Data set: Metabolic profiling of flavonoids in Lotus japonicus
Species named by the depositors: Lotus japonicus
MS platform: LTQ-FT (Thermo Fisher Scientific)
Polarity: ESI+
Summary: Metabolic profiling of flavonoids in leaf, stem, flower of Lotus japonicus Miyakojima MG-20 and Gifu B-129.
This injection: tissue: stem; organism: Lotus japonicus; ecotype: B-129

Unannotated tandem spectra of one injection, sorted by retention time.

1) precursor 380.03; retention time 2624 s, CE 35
strong (>30%): 310.96 311.90
medium (5-30%): 309.91 313.00

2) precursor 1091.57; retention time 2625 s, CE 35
strong (>30%): 615.15 945.12
medium (5-30%): 421.32 439.24 457.17 553.10 571.29 579.35 588.97 597.26 752.96 764.32 765.03 782.84
weak (<5%): 633.05

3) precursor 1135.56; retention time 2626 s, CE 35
strong (>30%): 453.23 471.25 629.24 646.95 989.00
medium (5-30%): 407.22 435.42 441.21 488.77 593.33 611.30 617.06 634.90 664.89 792.97 797.09 810.76 827.01 936.29 972.62 973.24 1089.26 1090.38 1091.45 1092.56 1115.24 1116.29
weak (<5%): 425.16 808.59 1085.14

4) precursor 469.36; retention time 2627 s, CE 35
strong (>30%): 235.28 450.02 451.13 458.92
medium (5-30%): 233.22 280.06 296.96 335.18 345.09 351.05 357.50 381.24 388.21 391.02 407.26 409.07 410.28 413.98 419.86 422.61 423.73 424.97 425.91 427.00 433.16 438.02 439.18 441.10 445.12 448.11 449.17 452.31 453.36 456.28 459.80 460.54

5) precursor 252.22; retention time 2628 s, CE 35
strong (>30%): 207.02
medium (5-30%): 208.02

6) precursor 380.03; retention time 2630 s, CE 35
strong (>30%): 310.97 311.96
medium (5-30%): 309.98 313.09

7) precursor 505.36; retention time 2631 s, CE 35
strong (>30%): 482.32
medium (5-30%): 256.06 271.21 281.15 328.07 383.19 391.77 407.15 416.32 458.12 459.09 460.20 469.08 473.01 485.61 486.21 486.99 488.07
weak (<5%): 401.03 474.15

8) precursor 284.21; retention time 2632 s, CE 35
strong (>30%): 239.15
medium (5-30%): 240.16

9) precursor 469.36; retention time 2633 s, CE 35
strong (>30%): 235.25 382.09 450.44 451.26 458.96
medium (5-30%): 233.30 302.99 311.02 333.14 336.82 345.13 369.23 380.79 382.70 396.80 421.98 422.86 424.18 425.06 426.78 427.59 432.61 433.89 434.69 436.38 437.96 439.25 443.39 445.98 446.98 447.85 449.01 452.23 453.13 454.14 460.02

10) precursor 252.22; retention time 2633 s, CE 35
strong (>30%): 207.09
medium (5-30%): 208.09

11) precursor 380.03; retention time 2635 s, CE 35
strong (>30%): 310.95 311.90
medium (5-30%): 309.98 312.90

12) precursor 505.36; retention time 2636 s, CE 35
strong (>30%): 459.06 482.01 482.69 486.14 487.14
medium (5-30%): 255.38 271.31 311.19 327.19 328.16 329.21 377.41 380.13 383.29 400.93 407.19 416.50 423.25 424.08 424.94 427.02 438.19 460.16 462.20 463.26 469.04 472.31 473.14 474.14 475.45 476.54 477.61 487.99 489.05 494.89 496.14

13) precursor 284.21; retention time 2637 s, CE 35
strong (>30%): 239.11
medium (5-30%): 240.07

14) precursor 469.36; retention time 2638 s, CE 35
strong (>30%): 235.22 382.23 450.00 451.14 452.30
medium (5-30%): 294.36 297.14 308.99 310.60 325.13 337.17 379.27 380.38 392.85 397.04 411.75 413.14 415.14 422.52 423.25 424.09 425.17 427.20 428.01 433.02 436.21 437.13 438.36 439.09 445.74 449.00 453.32 454.19 455.31 458.81 461.15

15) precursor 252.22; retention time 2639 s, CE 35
strong (>30%): 207.05
medium (5-30%): 208.15

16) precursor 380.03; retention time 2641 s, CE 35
strong (>30%): 310.99 311.95
medium (5-30%): 309.99 313.02

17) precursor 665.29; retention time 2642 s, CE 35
strong (>30%): 493.97 633.13 634.21 647.10
medium (5-30%): 450.26 476.17 494.97 508.14 509.12 573.21 589.04 605.20 606.15 615.15 629.20 648.14
weak (<5%): 477.19 616.25

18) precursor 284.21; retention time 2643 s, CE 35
strong (>30%): 239.15
medium (5-30%): 240.23

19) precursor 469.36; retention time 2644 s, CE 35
strong (>30%): 235.12 396.90 451.06 451.95 452.87 458.72
medium (5-30%): 311.12 315.07 321.92 325.00 333.23 336.93 380.37 381.36 382.27 391.03 414.98 421.18 422.23 423.10 424.06 424.99 427.13 432.95 434.99 438.26 439.14 440.29 441.31 442.31 443.08 446.45 449.95 455.08 459.78 460.79

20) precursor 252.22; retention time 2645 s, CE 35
strong (>30%): 207.09
medium (5-30%): 208.23
weak (<5%): 175.20

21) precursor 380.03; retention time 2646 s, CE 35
strong (>30%): 310.99 311.99
medium (5-30%): 309.96 313.03

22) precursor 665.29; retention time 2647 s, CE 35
strong (>30%): 494.01 633.15 634.15 647.06
medium (5-30%): 450.22 476.12 495.11 508.08 509.15 573.16 605.08 606.23 615.13 629.13
weak (<5%): 589.05 616.26

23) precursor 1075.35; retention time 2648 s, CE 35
strong (>30%): 339.09 357.27 1045.03 1057.07 1058.14
medium (5-30%): 309.13 327.22 348.86 363.29 393.05 419.36 473.25 486.57 487.41 489.18 499.38 517.15 525.13 569.32 583.13 665.26 677.14 694.77 695.52 719.20 797.08 810.59 827.26 897.26 911.49 913.27 942.93 1029.31 1031.31 1043.11 1046.26

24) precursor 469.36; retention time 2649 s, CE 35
strong (>30%): 235.30 396.73 423.29 425.00 439.20 449.20 450.53 451.31 452.21 453.14 454.23 459.31
medium (5-30%): 297.04 315.09 358.27 379.31 380.19 381.43 382.46 388.18 406.52 407.44 409.36 416.15 419.91 421.89 424.24 427.16 428.15 433.21 438.37 439.96 442.40 444.46 446.10 460.21

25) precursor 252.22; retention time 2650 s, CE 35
strong (>30%): 207.09
medium (5-30%): 208.11

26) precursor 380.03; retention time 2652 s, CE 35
strong (>30%): 310.99 311.99
medium (5-30%): 309.95 312.99

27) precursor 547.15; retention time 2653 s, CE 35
strong (>30%): 299.16
medium (5-30%): 300.14

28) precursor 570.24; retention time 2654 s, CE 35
strong (>30%): 230.92 248.83 388.88 406.86 424.70
medium (5-30%): 260.86 302.84 370.84 389.97 406.16 408.00 425.79 525.11 526.24 541.56
weak (<5%): 272.97 320.98

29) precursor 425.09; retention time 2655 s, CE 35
strong (>30%): 388.85 406.97
medium (5-30%): 230.92 248.89 260.99 302.82 320.88 405.67 406.31
weak (<5%): 248.28

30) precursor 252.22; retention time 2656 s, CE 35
strong (>30%): 207.05
medium (5-30%): 208.10

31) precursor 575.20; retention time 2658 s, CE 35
strong (>30%): 355.21 399.18 531.20
medium (5-30%): 356.29 400.26 532.19

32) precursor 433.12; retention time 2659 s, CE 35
strong (>30%): 287.09

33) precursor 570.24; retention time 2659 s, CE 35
strong (>30%): 230.96 248.87 388.94 406.87 424.72
medium (5-30%): 212.97 260.81 302.95 370.91 389.96 406.20 407.93 425.80 525.12 541.34 542.03
weak (<5%): 249.96 284.92 320.86 394.09

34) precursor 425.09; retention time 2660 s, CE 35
strong (>30%): 388.89 406.82
medium (5-30%): 230.91 249.03 260.76 302.98 320.73 405.46
weak (<5%): 242.91 248.42

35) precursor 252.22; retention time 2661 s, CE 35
strong (>30%): 207.03
medium (5-30%): 208.04

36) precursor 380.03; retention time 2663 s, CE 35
strong (>30%): 310.92 311.92
medium (5-30%): 309.93 312.89

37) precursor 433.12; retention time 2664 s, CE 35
strong (>30%): 287.15

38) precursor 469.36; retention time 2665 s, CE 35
strong (>30%): 235.15 423.25 451.00
medium (5-30%): 203.15 287.28 297.17 307.22 314.76 315.41 345.01 347.13 378.46 380.43 381.21 386.39 387.37 396.20 409.12 412.88 422.17 424.18 425.18 426.37 427.29 428.22 432.46 433.21 438.97 440.18 450.05 452.03 452.93 454.17 454.98 458.86 459.82

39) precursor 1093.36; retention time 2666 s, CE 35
strong (>30%): 597.54 945.11 946.15 1061.55 1074.50
medium (5-30%): 423.03 547.52 549.13 585.01 598.57 599.18 615.09 616.00 617.10 623.30 632.73 635.03 690.62 764.59 767.04 809.06 851.87 862.59 884.26 885.53 895.58 917.68 928.88 932.36 961.02 1010.10 1045.04 1048.78 1073.39 1076.36 1077.47

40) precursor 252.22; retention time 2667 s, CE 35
strong (>30%): 207.09
medium (5-30%): 208.14
